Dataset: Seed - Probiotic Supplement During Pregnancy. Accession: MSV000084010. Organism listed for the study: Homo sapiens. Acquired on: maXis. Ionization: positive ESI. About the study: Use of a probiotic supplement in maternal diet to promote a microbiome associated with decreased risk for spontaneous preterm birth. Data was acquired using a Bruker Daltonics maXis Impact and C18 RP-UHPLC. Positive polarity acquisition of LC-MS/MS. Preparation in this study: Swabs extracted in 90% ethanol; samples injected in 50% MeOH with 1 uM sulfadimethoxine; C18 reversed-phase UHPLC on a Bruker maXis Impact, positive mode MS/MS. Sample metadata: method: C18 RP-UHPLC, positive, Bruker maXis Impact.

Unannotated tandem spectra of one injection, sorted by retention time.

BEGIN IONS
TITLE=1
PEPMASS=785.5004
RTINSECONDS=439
783.4564 16
785.4987 999
END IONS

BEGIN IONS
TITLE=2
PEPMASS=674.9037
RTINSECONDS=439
116.0718 60
133.0882 21
247.2073 23
305.2490 20
671.3795 16
672.3801 27
673.3798 26
674.9013 999
END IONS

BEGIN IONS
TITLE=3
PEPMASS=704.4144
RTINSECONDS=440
644.0158 76
674.8981 85
675.4088 71
701.9266 92
702.4243 91
704.4091 999
END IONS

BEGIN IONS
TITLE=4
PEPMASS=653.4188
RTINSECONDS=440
116.0693 55
271.1526 17
650.3773 16
650.4515 21
650.8812 17
651.3788 16
653.4213 999
END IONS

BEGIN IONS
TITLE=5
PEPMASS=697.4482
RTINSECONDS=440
116.0715 11
271.1536 11
660.4053 10
660.8875 11
697.4479 999
END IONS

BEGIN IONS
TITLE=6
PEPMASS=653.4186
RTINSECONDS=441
116.0688 17
185.0787 10
649.8759 13
650.4472 13
651.3915 11
653.4218 999
END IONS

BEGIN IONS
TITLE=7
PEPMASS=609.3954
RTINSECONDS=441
116.0703 43
247.2019 18
535.9807 15
606.4238 33
607.3882 16
609.3972 999
END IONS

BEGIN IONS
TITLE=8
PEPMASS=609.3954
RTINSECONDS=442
116.0708 23
609.3949 999
END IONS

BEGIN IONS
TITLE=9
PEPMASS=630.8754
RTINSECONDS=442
116.0715 42
147.0793 58
594.8444 52
595.3347 46
630.8734 999
END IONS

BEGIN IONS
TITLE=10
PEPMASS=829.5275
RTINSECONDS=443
827.4850 27
829.5286 999
END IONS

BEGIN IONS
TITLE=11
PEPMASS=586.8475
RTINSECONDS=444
80.9455 44
116.0719 38
584.8417 51
585.0038 48
586.8484 999
END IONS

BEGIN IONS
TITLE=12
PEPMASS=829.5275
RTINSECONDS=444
828.5169 26
829.4167 38
829.5284 999
830.0093 29
END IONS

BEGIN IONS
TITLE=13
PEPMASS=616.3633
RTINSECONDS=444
177.1039 127
351.9675 169
393.9715 338
455.9867 287
476.0015 134
477.9920 256
540.0078 642
558.0182 400
613.6821 125
616.3616 999
END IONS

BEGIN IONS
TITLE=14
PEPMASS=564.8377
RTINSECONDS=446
116.0727 125
562.8348 116
564.8358 999
END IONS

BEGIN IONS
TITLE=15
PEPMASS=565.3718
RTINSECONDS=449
132.0476 54
565.3706 999
END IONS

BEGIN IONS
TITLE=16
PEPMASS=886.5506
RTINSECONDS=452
886.5499 999
END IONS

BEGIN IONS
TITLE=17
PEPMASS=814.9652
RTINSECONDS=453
132.0471 161
749.4387 62
762.4612 88
762.9591 97
763.4395 34
764.4565 40
812.4407 41
812.9702 35
814.9677 999
END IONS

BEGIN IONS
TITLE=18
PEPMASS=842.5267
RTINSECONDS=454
156.1026 19
842.5242 999
END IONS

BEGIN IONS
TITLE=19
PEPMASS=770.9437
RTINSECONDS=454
132.0482 130
168.1066 26
705.4254 35
705.9165 39
718.4314 87
718.9320 71
719.4339 26
768.4230 20
770.9412 999
END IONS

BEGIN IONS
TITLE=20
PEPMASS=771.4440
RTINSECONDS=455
116.0700 31
132.0477 53
213.8427 28
705.4184 61
705.9251 70
718.4277 88
718.9357 88
719.4282 51
769.4719 205
771.4426 999
END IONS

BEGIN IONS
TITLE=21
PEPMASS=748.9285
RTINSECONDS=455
132.0485 98
485.7981 14
682.3958 14
683.4054 48
683.9013 47
696.4169 160
696.9174 92
697.4214 56
748.9280 999
END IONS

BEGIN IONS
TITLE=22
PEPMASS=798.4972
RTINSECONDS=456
770.9408 17
798.4963 999
END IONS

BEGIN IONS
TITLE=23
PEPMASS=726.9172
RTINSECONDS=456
132.0473 155
660.9103 23
661.3900 51
661.9076 24
674.4016 173
674.9045 72
675.4073 24
726.9167 999
END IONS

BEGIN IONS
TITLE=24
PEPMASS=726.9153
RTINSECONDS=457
132.0484 118
271.1497 17
661.3904 59
661.8934 42
662.4052 39
674.4062 157
674.9042 161
675.4003 37
675.9172 15
726.9153 999
END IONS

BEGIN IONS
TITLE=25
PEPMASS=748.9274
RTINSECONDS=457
116.0701 96
132.0489 151
683.4130 40
683.9005 50
696.4282 126
696.9127 169
697.4159 41
746.9174 36
748.9300 999
END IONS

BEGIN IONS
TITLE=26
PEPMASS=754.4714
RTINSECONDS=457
751.9344 16
754.4686 999
END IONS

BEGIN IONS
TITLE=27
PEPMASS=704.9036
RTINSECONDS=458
132.0495 114
133.0518 23
639.3744 99
639.8871 42
640.3843 60
644.0062 81
652.3857 156
652.8886 77
653.4064 28
704.9026 999
END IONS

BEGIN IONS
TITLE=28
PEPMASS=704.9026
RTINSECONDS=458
116.0702 17
132.0495 74
639.3839 77
639.8881 55
640.3881 24
644.0076 28
652.3974 137
652.8918 85
653.3948 42
653.8926 27
674.8966 13
704.9016 999
END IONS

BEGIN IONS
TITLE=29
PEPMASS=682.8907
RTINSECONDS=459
72.0450 29
132.0478 212
617.3736 68
617.8710 83
630.3779 108
630.8842 121
631.3809 38
680.8876 28
682.8903 999
END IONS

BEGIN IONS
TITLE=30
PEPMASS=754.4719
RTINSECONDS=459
156.1011 77
751.4211 57
754.4703 999
END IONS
